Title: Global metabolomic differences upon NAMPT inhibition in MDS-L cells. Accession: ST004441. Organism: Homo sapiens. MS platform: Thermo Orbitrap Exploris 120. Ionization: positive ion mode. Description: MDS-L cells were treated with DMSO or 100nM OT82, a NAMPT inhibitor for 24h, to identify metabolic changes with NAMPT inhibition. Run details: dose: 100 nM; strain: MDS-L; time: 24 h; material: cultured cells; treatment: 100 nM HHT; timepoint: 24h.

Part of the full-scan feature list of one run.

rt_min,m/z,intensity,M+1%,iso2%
2.56,822.483,3.6e4,-,-
2.57,838.839,7.4e4,-,-
2.57,83.061,3.7e5,-,-
2.57,128.118,2.6e5,-,-
2.57,87.092,2.6e5,-,-
2.57,140.082,1.6e5,-,-
2.57,111.092,1.1e5,-,-
2.57,123.079,1.1e5,-,-
2.57,97.076,9.4e4,-,-
2.57,283.224,8.4e4,-,-
2.57,110.071,7.0e4,-,-
2.57,98.071,6.2e4,-,-
2.57,95.061,5.8e4,-,-
2.57,906.826,3.9e4,-,-
2.57,138.103,3.6e4,-,-
2.58,99.055,4.2e5,-,-
2.58,163.098,8.5e4,-,-
2.58,122.071,6.3e4,-,-
2.58,96.068,4.4e4,-,-
2.58,108.068,4.0e4,-,-
2.59,311.219,3.7e4,-,-
2.59,688.521,9.5e4,43,-
2.59,770.851,9.3e4,-,-
2.59,693.477,5.4e4,41,-
2.59,722.555,5.2e4,44,-
2.60,556.860,8.8e4,-,-
2.60,692.835,5.0e4,-,-
2.60,644.495,1.9e5,36,-
2.60,649.450,8.7e4,33,-
2.60,378.322,5.0e4,-,-
2.60,502.293,4.9e4,29,-
2.61,600.469,2.8e5,37,6
2.61,605.424,1.4e5,30,8
2.61,439.303,3.6e4,-,-
2.61,556.442,4.7e5,30,5
2.61,700.314,4.2e5,42,10
2.61,727.275,4.1e5,35,11
2.61,710.395,9.2e4,39,-
2.61,680.348,8.8e4,34,-
2.61,407.656,3.8e4,-,-
2.61,179.093,3.4e4,-,-
2.61,153.113,3.2e4,-,-
2.61,717.330,3.0e4,-,-
2.62,99.055,2.0e5,-,-
2.62,83.060,1.8e5,-,-
2.62,795.263,1.4e5,44,12
2.62,974.959,1.2e5,-,-
2.62,863.250,9.7e4,42,-
2.62,202.135,9.7e4,22,-
2.62,931.237,5.7e4,33,-
2.62,972.482,5.5e4,90,-
2.62,111.092,4.1e4,-,-
2.62,696.342,4.0e4,-,-
2.62,561.398,2.4e5,33,6
2.62,675.262,9.4e4,41,-
2.62,110.522,5.6e4,-,-
2.63,517.371,4.1e5,28,5
2.63,540.447,3.0e4,33,-
2.64,496.421,8.2e4,33,-
2.64,409.293,3.7e4,-,-
2.65,574.317,7.5e4,37,-
2.65,195.123,3.5e4,-,-
2.65,531.274,4.1e5,36,6
2.65,569.230,2.2e5,48,-
2.65,452.395,1.1e5,29,-
2.65,604.364,4.9e4,45,-
2.65,906.826,4.7e4,-,-
2.65,610.317,3.7e4,35,-
2.66,363.311,1.5e5,21,-
2.66,83.061,2.2e5,-,-
2.66,408.368,2.2e5,27,-
2.66,99.055,2.0e5,-,-
2.66,407.277,7.4e4,-,-
2.66,427.246,1.8e5,28,-
2.66,472.828,3.5e4,56,-
2.67,364.342,2.9e5,18,-
2.67,336.311,2.6e5,17,-
2.67,450.321,7.9e4,29,-
2.67,319.284,7.7e4,21,-
2.67,151.096,4.7e4,-,-
2.67,470.351,4.6e4,33,-
2.68,83.060,1.6e5,-,-
2.68,450.815,5.0e4,45,-
2.68,696.651,4.4e4,-,-
2.68,453.168,4.0e4,-,-
2.68,714.214,3.7e4,-,-
2.70,429.261,6.1e4,33,-
2.70,448.337,3.1e4,-,-
2.71,99.055,3.7e5,-,-
2.71,83.061,2.3e5,-,-
2.71,153.113,5.6e4,-,-
2.71,428.802,4.5e4,-,-
2.71,155.129,3.7e4,-,-
2.71,161.082,3.3e4,-,-
2.71,176.106,3.2e4,-,-
2.71,85.076,3.7e5,-,-
2.71,111.092,9.3e4,-,-
2.71,163.098,8.2e4,-,-
2.71,97.076,8.1e4,-,-
2.71,113.108,6.4e4,-,-
2.71,110.071,5.7e4,-,-
2.71,95.061,5.1e4,-,-
2.71,122.071,5.1e4,-,-
2.71,96.068,4.8e4,-,-
2.71,101.035,3.7e4,-,-
2.71,167.129,3.4e4,-,-
2.71,169.145,3.1e4,-,-
2.72,746.565,4.9e4,-,-
2.73,346.980,9.3e4,15,-
2.73,297.240,2.6e5,14,-
2.73,702.537,7.4e4,-,-
2.73,407.277,5.1e4,34,-
2.74,99.055,3.8e5,-,-
2.74,376.319,4.9e4,-,-
2.74,707.492,3.9e4,34,-
2.75,145.986,1.6e5,-,-
2.75,140.068,8.6e4,-,-
2.75,427.246,8.2e4,28,-
2.75,450.321,3.5e4,-,-
2.75,658.511,1.5e5,37,-
2.75,123.079,8.8e4,-,-
2.75,111.092,8.0e4,-,-
2.75,663.466,6.9e4,40,-
2.75,107.061,3.9e4,-,-
2.75,179.093,3.9e4,-,-
2.76,614.484,2.7e5,34,7
2.76,99.055,2.2e5,-,-
2.76,619.440,1.2e5,38,-
2.76,83.060,1.9e5,-,-
2.76,153.113,5.0e4,-,-
2.76,194.118,3.5e4,-,-
2.77,570.458,3.8e5,33,6
2.77,374.303,8.7e4,24,-
2.78,576.332,8.3e4,44,10
2.78,531.387,2.7e5,30,5
2.78,575.413,2.0e5,29,6
2.78,553.257,1.4e5,40,-
2.79,99.055,1.3e5,-,-
2.79,83.060,1.2e5,-,-
2.79,484.411,3.0e4,-,-
2.79,510.437,5.0e4,37,-
2.79,110.522,4.3e4,-,-
2.80,377.326,1.7e5,21,-
2.80,422.384,2.5e5,25,-
2.80,483.409,1.8e5,-,-
2.80,111.020,1.7e5,-,-
2.80,466.410,8.3e4,33,-
2.80,195.123,3.9e4,-,-
2.80,531.275,3.6e4,-,-
2.80,401.315,3.3e4,-,-
2.81,338.342,3.7e5,-,-
2.81,425.287,8.8e4,29,-
2.81,151.096,6.6e4,-,-
2.82,378.358,3.7e5,23,-
2.82,350.327,3.2e5,22,-
2.82,333.300,8.7e4,20,-
2.82,400.312,2.8e5,-,-
2.82,311.256,2.8e5,18,-
2.82,339.345,9.5e4,-,-
2.82,445.341,5.5e4,-,-
2.83,110.522,4.4e4,-,-
2.83,113.108,5.7e4,-,-
2.84,582.208,1.4e5,47,27
2.84,554.176,1.8e5,45,28
2.84,575.106,8.1e4,39,36
2.84,371.101,5.6e4,-,-
2.84,429.261,4.4e4,38,-
2.84,450.379,3.9e4,30,-
2.85,99.055,3.3e5,-,-
2.85,128.118,1.3e5,-,-
2.85,140.082,1.2e5,-,-
2.85,123.079,8.5e4,-,-
2.85,163.098,7.9e4,-,-
2.85,112.087,5.5e4,-,-
2.85,97.076,5.3e4,-,-
2.85,98.071,5.1e4,-,-
2.85,107.061,4.3e4,-,-
2.85,153.113,4.0e4,-,-
2.85,85.076,3.1e5,-,-
2.85,83.061,1.9e5,-,-
2.85,111.092,6.5e4,-,-
2.85,110.071,5.6e4,-,-
2.85,179.093,4.3e4,-,-
2.85,95.061,4.1e4,-,-
2.85,96.068,3.7e4,-,-
2.85,155.129,3.2e4,-,-
2.86,110.522,3.8e4,-,-
2.86,103.956,8.1e4,-,-
2.86,502.293,4.8e4,-,-
2.88,83.061,2.6e5,-,-
2.88,99.055,2.6e5,-,-
2.88,163.098,1.0e5,-,-
2.88,111.092,9.6e4,-,-
2.88,123.079,8.6e4,-,-
2.88,153.113,8.6e4,-,-
2.88,155.129,6.1e4,-,-
2.88,179.093,5.6e4,-,-
2.88,113.107,5.4e4,-,-
2.88,167.129,5.4e4,-,-
2.88,95.061,4.3e4,-,-
2.90,488.446,1.2e5,-,-
2.91,465.370,1.8e5,31,-
2.91,460.415,1.1e5,26,-
2.91,425.378,3.4e4,-,-
2.92,179.093,8.4e4,-,-
2.92,489.450,4.9e4,-,-
2.92,110.522,5.5e4,-,-
2.93,633.456,3.1e4,39,-
2.93,99.055,1.5e5,-,-
2.93,83.061,1.2e5,-,-
2.93,628.500,6.7e4,-,-
2.95,589.429,6.0e4,32,-
2.95,672.526,3.6e4,47,-
2.95,584.474,1.2e5,29,8
2.96,540.447,1.7e5,31,9
2.96,545.403,8.9e4,28,-
2.97,99.055,2.3e5,-,-
2.97,659.324,4.0e4,35,-
2.97,682.400,3.0e4,41,-
2.97,501.377,1.6e5,27,-
2.98,496.421,1.7e5,31,-
2.98,452.395,1.6e5,29,-
2.98,256.264,2.9e4,-,-
2.99,457.350,3.2e5,26,-
2.99,413.324,3.6e5,26,-
2.99,436.400,5.8e4,28,-
2.99,391.342,4.0e4,25,-
3.00,408.368,1.9e5,27,-
3.00,392.374,1.1e5,25,-
3.01,364.342,1.1e5,26,-
3.01,369.298,3.5e5,24,-
3.02,325.271,1.2e5,18,-
3.02,110.522,4.3e4,-,-
3.04,83.061,3.5e5,-,-
3.04,128.118,2.5e5,8,-
3.04,87.092,2.4e5,-,-
3.04,126.103,1.6e5,-,-
3.04,111.092,1.4e5,-,-
3.04,112.087,1.1e5,-,-
3.04,113.108,9.7e4,-,-
3.04,97.076,8.3e4,-,-
3.04,110.071,6.3e4,-,-
3.04,99.092,5.7e4,-,-
3.04,98.071,5.7e4,-,-
3.04,114.103,4.8e4,-,-
3.04,155.129,4.8e4,-,-
3.04,107.061,4.7e4,-,-
3.04,125.107,4.4e4,-,-
3.04,140.118,4.3e4,-,-
3.04,122.071,4.1e4,-,-
3.04,101.108,3.8e4,-,-
3.04,138.103,3.7e4,-,-
3.04,101.035,3.5e4,-,-
3.04,151.098,3.3e4,-,-
3.05,163.098,7.5e4,-,-
3.05,153.113,6.2e4,-,-
3.05,167.129,4.0e4,-,-
3.05,169.145,3.3e4,-,-
3.05,99.055,3.8e5,3,-
3.05,140.082,1.4e5,-,-
3.05,95.061,4.8e4,-,-
3.05,125.090,3.9e4,-,-
3.05,136.087,3.4e4,-,-
3.06,659.288,9.4e4,31,-
3.06,700.314,8.0e4,41,-
3.06,682.364,3.7e4,40,-
3.10,99.055,2.3e5,-,-
3.10,128.118,2.0e5,-,-
3.10,87.092,1.8e5,-,-
3.10,408.309,7.9e4,31,-
3.10,113.108,7.4e4,-,-
3.10,112.087,6.6e4,-,-
3.10,167.129,4.3e4,-,-
3.10,169.145,4.2e4,-,-
3.10,99.092,4.2e4,-,-
3.10,110.522,3.3e4,-,-
3.10,114.103,3.0e4,-,-
3.10,376.319,4.9e4,-,-
3.11,830.568,3.7e4,57,-
3.12,804.552,4.8e4,45,-
3.12,768.588,3.2e4,-,-
3.12,714.214,7.7e4,64,44
3.14,85.076,3.7e5,-,-
3.14,99.055,3.3e5,-,-
3.14,83.061,2.2e5,-,-
3.14,128.118,1.6e5,-,-
3.14,126.103,1.1e5,-,-
3.14,112.087,7.9e4,-,-
3.14,107.061,4.3e4,-,-
3.14,155.129,3.5e4,-,-
3.14,138.103,3.2e4,-,-
3.14,140.118,3.0e4,-,-
3.15,111.092,9.0e4,-,-
3.15,97.076,6.3e4,-,-
3.15,113.107,5.5e4,-,-
3.16,408.309,5.2e4,23,-
3.18,99.055,2.2e5,-,-
3.18,83.061,1.7e5,-,-
3.18,111.092,8.1e4,-,-
3.18,97.076,6.0e4,-,-
3.18,719.170,6.3e4,-,-
3.18,113.107,5.4e4,-,-
3.18,107.061,3.1e4,-,-
3.19,110.522,4.5e4,-,-
3.20,83.061,1.4e5,-,-
3.20,99.055,1.3e5,-,-
3.20,720.170,3.9e4,-,-
3.23,110.522,4.2e4,-,-
3.24,83.061,3.9e5,-,-
3.24,128.118,3.3e5,4,-
3.24,87.092,2.7e5,-,-
3.24,123.079,2.5e5,-,-
3.24,140.082,2.4e5,-,-
3.24,163.098,2.0e5,-,-
3.24,126.103,1.9e5,-,-
3.24,111.092,1.6e5,-,-
3.24,97.076,1.3e5,-,-
3.24,112.087,1.1e5,-,-
3.24,110.071,1.1e5,-,-
3.24,113.107,1.1e5,-,-
3.24,98.071,1.1e5,-,-
3.24,153.113,1.0e5,-,-
3.24,122.071,1.0e5,-,-
3.24,96.068,9.0e4,-,-
3.24,95.061,9.0e4,-,-
3.24,136.087,7.0e4,-,-
3.24,155.129,7.0e4,-,-
3.24,138.103,5.9e4,-,-
3.24,167.129,5.6e4,-,-
3.24,151.098,5.5e4,-,-
3.24,161.082,5.4e4,-,-
3.24,179.093,5.4e4,-,-
3.24,149.082,5.1e4,-,-
3.24,148.087,4.8e4,-,-
3.24,125.107,4.6e4,-,-
3.24,114.103,4.3e4,-,-
3.24,169.145,4.1e4,-,-
3.24,160.074,4.0e4,-,-
3.24,140.118,3.9e4,-,-
3.24,135.079,3.6e4,-,-
3.24,129.066,3.6e4,-,-
3.24,138.066,3.5e4,-,-
3.24,121.064,3.5e4,-,-
3.24,120.056,3.4e4,-,-
3.24,152.118,3.3e4,-,-
3.24,154.134,3.2e4,-,-
3.24,131.082,3.2e4,-,-
3.24,101.108,3.1e4,-,-
3.25,101.035,4.2e4,-,-
3.25,202.109,3.3e4,-,-
3.26,103.956,6.5e4,-,-
3.26,176.106,3.2e4,-,-
3.28,633.151,3.6e5,46,30
3.28,656.227,9.9e4,54,33
3.28,649.125,6.0e4,50,37
3.28,628.195,1.3e5,52,31
3.32,97.076,1.3e5,-,-
3.32,136.087,5.7e4,-,-
3.32,110.522,3.3e4,-,-
3.36,123.079,1.6e5,-,-
3.36,96.068,4.6e4,-,-
3.36,85.076,4.7e5,-,-
3.36,99.055,3.5e5,-,-
3.36,83.061,3.2e5,-,-
3.36,87.092,2.1e5,-,-
3.36,111.092,1.1e5,-,-
3.36,107.061,6.3e4,-,-
3.36,99.092,5.2e4,-,-
3.36,95.061,4.8e4,-,-
3.36,70.065,3.3e4,-,-
3.36,125.090,3.3e4,-,-
3.37,161.082,4.0e4,-,-
3.39,698.500,5.0e4,56,12
3.41,675.424,4.0e4,51,-
3.41,110.522,4.2e4,-,-
3.44,163.098,1.4e5,10,-
3.44,161.082,4.9e4,-,-
3.44,176.106,4.6e4,-,-
3.44,202.109,3.3e4,-,-
3.44,148.087,3.2e4,-,-
3.44,99.055,4.4e5,4,-
3.44,83.061,2.8e5,-,-
3.44,113.107,8.4e4,-,-
3.44,97.076,7.5e4,-,-
3.44,107.061,6.1e4,-,-
3.44,95.061,5.4e4,-,-
3.44,122.071,5.2e4,-,-
3.44,155.129,4.7e4,-,-
3.45,136.087,4.7e4,-,-
3.46,638.338,4.2e5,35,8
3.46,621.311,2.1e5,40,8
3.46,684.319,1.4e5,38,10
3.46,659.267,7.3e4,36,-
3.46,694.400,5.4e4,40,-
3.47,110.522,4.3e4,-,-
3.49,111.020,1.2e5,-,-
3.49,726.531,4.1e4,-,-
3.50,703.455,3.1e4,55,-
3.52,111.092,1.6e5,-,-
3.52,97.076,1.3e5,-,-
